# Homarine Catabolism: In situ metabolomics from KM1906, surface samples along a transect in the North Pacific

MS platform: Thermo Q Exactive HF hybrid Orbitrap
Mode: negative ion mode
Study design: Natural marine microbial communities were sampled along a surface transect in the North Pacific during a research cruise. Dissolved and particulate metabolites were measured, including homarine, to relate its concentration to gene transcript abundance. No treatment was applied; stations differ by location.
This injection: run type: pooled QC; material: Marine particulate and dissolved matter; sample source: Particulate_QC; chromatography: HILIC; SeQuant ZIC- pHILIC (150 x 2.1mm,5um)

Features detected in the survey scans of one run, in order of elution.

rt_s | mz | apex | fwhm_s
422 | 122.975 | 1.5e5 | 46
422 | 150.066 | 9.4e4 | 6
423 | 114.935 | 1.8e5 | 8
423 | 103.039 | 9.4e4 | 32
424 | 155.082 | 1.2e5 | 11
424 | 93.044 | 9.6e4 | 40
425 | 115.033 | 1.3e5 | 14
425 | 157.086 | 6.1e4 | 4
426 | 208.934 | 9.3e4 | 30
426 | 65.997 | 8.1e4 | 8
426 | 199.007 | 6.9e4 | 8
427 | 107.035 | 3.0e5 | 4
427 | 132.056 | 2.7e5 | 4
427 | 109.040 | 2.5e5 | 8
427 | 91.029 | 1.9e5 | 9
427 | 148.043 | 1.6e5 | 32
427 | 123.055 | 1.4e5 | 13
427 | 299.956 | 1.3e5 | 24
428 | 109.005 | 1.7e5 | 16
428 | 171.066 | 1.2e5 | 25
428 | 121.051 | 1.2e5 | 6
428 | 118.040 | 1.1e5 | 5
428 | 170.996 | 9.4e4 | 28
428 | 130.040 | 9.2e4 | 14
428 | 148.051 | 8.6e4 | 19
428 | 198.954 | 6.5e4 | 34
428 | 146.024 | 6.1e4 | 23
428 | 189.077 | 6.0e4 | 17
429 | 123.901 | 1.2e5 | 32
429 | 312.982 | 7.4e4 | 7
429 | 215.082 | 7.1e4 | 13
430 | 560.875 | 1.0e5 | 17
432 | 454.911 | 1.1e5 | 20
432 | 471.943 | 9.2e4 | 22
433 | 131.083 | 2.6e5 | 24
433 | 336.079 | 6.6e4 | 14
433 | 155.946 | 6.3e4 | 31
434 | 313.931 | 1.0e5 | 15
434 | 292.892 | 6.7e4 | 8
434 | 186.965 | 5.5e4 | 14
435 | 377.934 | 1.6e5 | 13
436 | 82.029 | 9.8e4 | 9
436 | 378.930 | 9.7e4 | 43
436 | 157.051 | 8.6e4 | 15
436 | 159.066 | 8.2e4 | 16
436 | 202.968 | 7.0e4 | 26
436 | 310.902 | 6.9e4 | 16
437 | 300.953 | 1.3e5 | 28
437 | 292.192 | 6.0e4 | 12
438 | 109.040 | 3.0e5 | 12
438 | 126.995 | 2.5e5 | 41
438 | 300.979 | 2.3e5 | 13
438 | 114.935 | 1.7e5 | 13
438 | 131.035 | 9.9e4 | 12
438 | 134.972 | 8.2e4 | 20
438 | 178.996 | 7.8e4 | 16
438 | 107.024 | 6.3e4 | 10
438 | 124.051 | 6.1e4 | 22
438 | 111.055 | 6.0e4 | 8
438 | 300.962 | 5.9e4 | 14
439 | 65.997 | 6.8e4 | 11
439 | 560.875 | 6.5e4 | 11
439 | 199.007 | 6.0e4 | 12
439 | 187.097 | 2.6e5 | 135
440 | 162.041 | 1.9e5 | 30
440 | 124.001 | 5.3e4 | 8
441 | 165.018 | 2.3e5 | 42
441 | 117.928 | 7.6e4 | 33
441 | 269.249 | 7.4e4 | 8
442 | 171.102 | 5.7e4 | 14
443 | 297.153 | 5.8e4 | 6
444 | 144.975 | 5.6e4 | 15
445 | 114.935 | 1.7e5 | 11
445 | 146.045 | 1.5e5 | 9
445 | 152.034 | 7.4e4 | 6
446 | 195.051 | 9.9e4 | 14
446 | 87.008 | 7.4e4 | 18
448 | 82.040 | 1.4e5 | 19
448 | 65.013 | 1.3e5 | 5
448 | 68.013 | 1.2e5 | 32
448 | 122.084 | 1.1e5 | 13
448 | 114.019 | 9.1e4 | 6
448 | 150.066 | 6.8e4 | 10
448 | 81.045 | 6.4e4 | 8
448 | 109.941 | 5.6e4 | 6
448 | 95.024 | 5.6e4 | 15
448 | 61.017 | 2.3e5 | 7
448 | 212.235 | 1.1e5 | 41
449 | 148.051 | 6.0e4 | 6
450 | 61.998 | 1.8e5 | 88
450 | 139.050 | 8.2e4 | 16
451 | 184.085 | 1.0e5 | 17
451 | 227.058 | 7.4e4 | 13
451 | 88.039 | 6.1e4 | 15
452 | 374.116 | 8.0e4 | 13
453 | 169.849 | 2.0e5 | 38
454 | 102.055 | 1.9e5 | 145
454 | 201.113 | 7.9e4 | 26
454 | 179.075 | 6.5e4 | 15
454 | 297.153 | 5.4e4 | 9
455 | 120.056 | 2.5e5 | 5
455 | 91.029 | 2.2e5 | 5
455 | 77.968 | 2.0e5 | 291
455 | 118.040 | 2.0e5 | 5
455 | 171.067 | 1.7e5 | 6
455 | 163.061 | 1.5e5 | 7
455 | 175.061 | 1.2e5 | 9
455 | 134.035 | 1.1e5 | 7
455 | 136.051 | 1.0e5 | 5
455 | 188.092 | 9.2e4 | 31
456 | 277.922 | 1.4e5 | 11
456 | 103.039 | 7.9e4 | 14
457 | 228.897 | 1.2e5 | 22
457 | 108.995 | 1.1e5 | 10
457 | 112.998 | 6.3e4 | 16
458 | 195.997 | 2.2e5 | 13
458 | 197.995 | 2.0e5 | 17
458 | 372.118 | 5.9e4 | 9
459 | 203.082 | 2.4e5 | 21
459 | 317.051 | 6.1e4 | 7
459 | 74.990 | 6.0e4 | 14
460 | 211.912 | 1.7e5 | 15
460 | 226.899 | 1.4e5 | 20
460 | 269.249 | 6.1e4 | 9
461 | 61.001 | 2.6e5 | 6
461 | 279.920 | 1.1e5 | 11
461 | 275.924 | 8.0e4 | 11
461 | 360.871 | 7.9e4 | 14
462 | 457.867 | 1.1e5 | 8
462 | 268.077 | 1.0e5 | 18
463 | 392.819 | 9.5e4 | 16
463 | 343.880 | 8.5e4 | 12
463 | 307.678 | 7.1e4 | 6
464 | 235.930 | 1.0e5 | 10
465 | 348.997 | 1.7e5 | 20
465 | 80.877 | 1.5e5 | 9
465 | 195.050 | 1.0e5 | 10
465 | 80.953 | 9.8e4 | 12
465 | 185.021 | 8.6e4 | 12
466 | 80.954 | 1.1e5 | 7
467 | 135.030 | 1.7e5 | 21
467 | 135.970 | 1.3e5 | 12
468 | 203.902 | 2.2e5 | 46
468 | 347.000 | 2.1e5 | 16
469 | 410.836 | 1.7e5 | 53
469 | 300.979 | 1.5e5 | 9
469 | 168.049 | 6.9e4 | 4
470 | 195.050 | 9.3e4 | 4
471 | 117.018 | 8.8e4 | 33
472 | 181.841 | 1.7e5 | 56
472 | 123.055 | 1.3e5 | 5
472 | 290.007 | 9.6e4 | 17
472 | 126.997 | 8.1e4 | 10
473 | 301.683 | 3.3e5 | 65
473 | 304.680 | 2.0e5 | 60
473 | 80.011 | 1.1e5 | 57
473 | 293.176 | 1.1e5 | 6
473 | 359.855 | 9.1e4 | 11
474 | 231.934 | 1.4e5 | 18
475 | 93.033 | 3.3e5 | 88
475 | 132.056 | 2.6e5 | 9
475 | 301.888 | 2.0e5 | 26
475 | 171.067 | 1.5e5 | 14
476 | 375.869 | 3.1e5 | 35
477 | 120.056 | 1.6e5 | 8
478 | 303.681 | 4.0e5 | 65
478 | 61.017 | 3.5e5 | 7
478 | 80.877 | 1.6e5 | 7
478 | 377.866 | 1.5e5 | 35
478 | 78.881 | 1.5e5 | 15
478 | 211.911 | 1.4e5 | 7
478 | 220.766 | 1.1e5 | 53
478 | 227.059 | 9.7e4 | 17
478 | 390.822 | 7.0e4 | 7
479 | 96.959 | 4.2e5 | 153
479 | 145.051 | 2.5e5 | 9
479 | 177.869 | 2.1e5 | 18
479 | 82.040 | 2.0e5 | 7
479 | 157.051 | 1.7e5 | 15
479 | 80.954 | 1.7e5 | 15
479 | 78.954 | 1.4e5 | 8
479 | 78.904 | 1.4e5 | 31
479 | 212.236 | 1.4e5 | 5
479 | 435.836 | 1.2e5 | 28
479 | 154.050 | 1.1e5 | 14
479 | 154.086 | 9.6e4 | 13
479 | 124.009 | 9.6e4 | 15
480 | 179.843 | 1.9e5 | 16
480 | 298.686 | 1.5e5 | 36
480 | 80.902 | 1.5e5 | 34
480 | 179.867 | 1.3e5 | 20
480 | 454.844 | 1.0e5 | 21
480 | 71.013 | 8.8e4 | 6
480 | 164.852 | 6.8e4 | 7
481 | 302.682 | 1.8e5 | 43
481 | 227.063 | 1.7e5 | 30
481 | 175.871 | 1.2e5 | 14
481 | 141.922 | 8.2e4 | 17
481 | 152.001 | 7.7e4 | 5
481 | 470.862 | 7.1e4 | 9
481 | 91.021 | 3.9e5 | 192
481 | 306.678 | 1.4e5 | 68
481 | 235.930 | 1.3e5 | 18
482 | 136.990 | 1.3e5 | 15
482 | 178.847 | 1.0e5 | 25
482 | 207.961 | 9.3e4 | 12
482 | 124.034 | 6.8e4 | 8
483 | 167.851 | 1.6e5 | 63
483 | 345.878 | 1.2e5 | 12
483 | 165.018 | 1.0e5 | 13
483 | 378.863 | 9.7e4 | 21
483 | 167.057 | 9.7e4 | 17
484 | 166.850 | 1.0e5 | 21
485 | 331.861 | 2.5e5 | 57
485 | 334.856 | 1.9e5 | 50
485 | 224.763 | 1.9e5 | 55
485 | 78.955 | 1.0e5 | 10
485 | 212.237 | 9.6e4 | 5
486 | 222.764 | 2.3e5 | 56
486 | 173.092 | 7.2e4 | 7
487 | 114.935 | 1.5e5 | 29
488 | 61.001 | 3.2e5 | 40
488 | 92.024 | 2.0e5 | 21
488 | 80.929 | 1.7e5 | 42
488 | 134.035 | 1.6e5 | 15
488 | 392.819 | 1.2e5 | 39
488 | 292.005 | 7.5e4 | 7
489 | 78.931 | 1.4e5 | 40
489 | 135.970 | 1.1e5 | 54
490 | 68.013 | 1.6e5 | 5
490 | 123.055 | 1.5e5 | 9
490 | 105.045 | 1.4e5 | 15
490 | 107.043 | 1.4e5 | 12
490 | 256.886 | 1.1e5 | 42
491 | 152.995 | 3.8e5 | 14
491 | 305.679 | 2.9e5 | 66
491 | 296.689 | 1.8e5 | 15
491 | 259.979 | 1.3e5 | 14
491 | 261.977 | 1.3e5 | 15
491 | 63.999 | 1.0e5 | 8
491 | 345.130 | 3.9e5 | 17
491 | 120.056 | 2.1e5 | 19
491 | 95.975 | 9.3e4 | 11
491 | 168.049 | 7.6e4 | 14
492 | 180.052 | 1.6e5 | 16
492 | 78.905 | 1.3e5 | 21
492 | 80.902 | 1.1e5 | 43
492 | 175.871 | 9.8e4 | 10
492 | 166.850 | 9.6e4 | 8
493 | 302.007 | 2.0e5 | 43
493 | 227.065 | 1.5e5 | 13
495 | 82.040 | 2.3e5 | 26
495 | 314.849 | 1.3e5 | 52
497 | 139.016 | 2.6e5 | 43
498 | 78.966 | 2.1e5 | 68
498 | 300.684 | 1.3e5 | 15
498 | 178.036 | 1.1e5 | 15
498 | 123.967 | 8.0e4 | 13
498 | 115.003 | 7.6e4 | 10
499 | 333.859 | 2.8e5 | 36
499 | 299.685 | 1.2e5 | 52
499 | 359.856 | 1.1e5 | 17
499 | 231.934 | 1.0e5 | 20
499 | 437.833 | 8.9e4 | 13
500 | 80.728 | 7.9e4 | 6
501 | 435.836 | 1.5e5 | 33
501 | 72.992 | 7.2e4 | 11
501 | 199.992 | 1.5e5 | 14
501 | 286.731 | 1.4e5 | 44
501 | 390.821 | 1.0e5 | 9
501 | 138.022 | 1.0e5 | 34
501 | 81.104 | 9.0e4 | 4
501 | 124.034 | 6.3e4 | 9
502 | 434.835 | 2.5e5 | 50
502 | 227.062 | 1.5e5 | 39
502 | 63.999 | 1.1e5 | 34
503 | 436.833 | 2.7e5 | 82
504 | 160.097 | 3.0e5 | 16
504 | 61.001 | 2.7e5 | 11
504 | 284.733 | 1.7e5 | 37
504 | 157.011 | 1.0e5 | 48
504 | 242.022 | 8.8e4 | 10
504 | 124.013 | 7.9e4 | 12
505 | 210.059 | 3.2e5 | 18
505 | 136.012 | 1.7e5 | 12
505 | 201.990 | 1.4e5 | 12
505 | 336.327 | 1.3e5 | 31
505 | 109.005 | 8.0e4 | 10
505 | 68.024 | 7.8e4 | 8
506 | 116.071 | 2.5e5 | 25
506 | 435.782 | 2.1e5 | 12
506 | 232.965 | 2.0e5 | 16
506 | 61.998 | 1.9e5 | 35
506 | 172.023 | 1.2e5 | 5
506 | 240.024 | 1.2e5 | 12
506 | 312.851 | 1.2e5 | 55
506 | 308.676 | 8.6e4 | 9
507 | 133.015 | 3.2e5 | 14
507 | 234.963 | 1.8e5 | 18
507 | 151.039 | 9.8e4 | 20
507 | 181.047 | 7.3e4 | 6
508 | 65.013 | 2.8e5 | 4
508 | 120.056 | 2.2e5 | 5
508 | 437.780 | 2.1e5 | 15
508 | 121.051 | 1.9e5 | 7
508 | 130.040 | 1.4e5 | 7
508 | 157.051 | 1.3e5 | 11
508 | 111.055 | 1.2e5 | 5
508 | 80.954 | 9.1e4 | 9
509 | 229.968 | 4.2e5 | 16
509 | 132.056 | 3.9e5 | 4
509 | 231.966 | 3.8e5 | 17
509 | 91.029 | 3.1e5 | 4
509 | 145.051 | 2.2e5 | 7
509 | 92.024 | 2.1e5 | 8
509 | 408.839 | 1.8e5 | 60
509 | 211.912 | 1.8e5 | 18
509 | 86.024 | 1.4e5 | 35
509 | 212.017 | 1.4e5 | 129
509 | 82.029 | 1.3e5 | 14
509 | 78.905 | 1.0e5 | 18
509 | 122.035 | 9.8e4 | 5
509 | 95.024 | 9.6e4 | 8
509 | 105.045 | 2.0e5 | 6
509 | 118.040 | 1.8e5 | 5
509 | 148.051 | 1.7e5 | 4
509 | 171.067 | 1.7e5 | 7
509 | 134.035 | 1.6e5 | 11
509 | 123.055 | 1.5e5 | 7
509 | 136.051 | 1.5e5 | 5
509 | 163.061 | 1.3e5 | 5
509 | 107.024 | 1.0e5 | 6
509 | 154.086 | 8.7e4 | 13
509 | 111.019 | 7.3e4 | 6
510 | 141.000 | 2.3e5 | 13
510 | 303.887 | 1.9e5 | 13
510 | 212.240 | 1.1e5 | 11
510 | 80.011 | 6.9e4 | 9
511 | 101.023 | 2.0e5 | 19
512 | 175.061 | 2.4e5 | 20
512 | 61.017 | 2.1e5 | 9
512 | 283.130 | 1.6e5 | 15
512 | 259.731 | 1.6e5 | 11
512 | 78.881 | 1.3e5 | 17
512 | 165.018 | 1.1e5 | 59
512 | 96.008 | 9.4e4 | 25
512 | 78.931 | 9.1e4 | 13
512 | 332.883 | 7.9e4 | 21
512 | 239.140 | 6.4e4 | 9
514 | 257.733 | 1.5e5 | 13
514 | 292.005 | 1.2e5 | 48
514 | 178.087 | 9.3e4 | 16
514 | 129.055 | 6.2e4 | 12
515 | 212.876 | 1.3e5 | 22
515 | 260.730 | 9.2e4 | 11
516 | 124.121 | 1.7e5 | 30
516 | 290.007 | 1.1e5 | 55
516 | 123.901 | 8.8e4 | 23
517 | 141.000 | 2.5e5 | 21
517 | 95.975 | 1.4e5 | 52
517 | 161.045 | 8.5e4 | 15
518 | 300.009 | 2.2e5 | 21
518 | 72.992 | 8.6e4 | 40
518 | 109.005 | 7.7e4 | 12
518 | 176.817 | 1.3e5 | 26
518 | 249.970 | 1.0e5 | 46
518 | 180.812 | 9.2e4 | 21
519 | 80.929 | 1.1e5 | 25
520 | 176.904 | 3.8e5 | 21
520 | 212.235 | 1.3e5 | 10
520 | 117.018 | 8.5e4 | 17
521 | 61.017 | 2.8e5 | 7
521 | 80.877 | 1.4e5 | 9
521 | 78.881 | 1.2e5 | 8
521 | 231.934 | 1.1e5 | 20
522 | 174.906 | 3.3e5 | 21
522 | 233.932 | 2.1e5 | 24
522 | 171.066 | 1.6e5 | 14
522 | 157.051 | 1.4e5 | 14
522 | 374.116 | 1.1e5 | 23
522 | 133.051 | 1.1e5 | 12
522 | 159.066 | 9.0e4 | 31
522 | 115.002 | 6.6e4 | 19
523 | 178.814 | 2.4e5 | 19
524 | 61.001 | 2.2e5 | 4
524 | 207.898 | 2.0e5 | 27
524 | 71.013 | 1.3e5 | 17
524 | 333.019 | 1.2e5 | 16
524 | 213.783 | 1.1e5 | 15
524 | 203.092 | 8.0e4 | 32
524 | 317.050 | 6.9e4 | 9
525 | 230.952 | 4.0e5 | 15
525 | 377.866 | 1.7e5 | 27
525 | 235.930 | 1.0e5 | 33
525 | 289.070 | 8.3e4 | 16
526 | 232.950 | 4.2e5 | 18
526 | 205.900 | 4.1e5 | 30
526 | 92.024 | 1.8e5 | 6
526 | 148.051 | 1.1e5 | 17
526 | 110.035 | 1.1e5 | 7
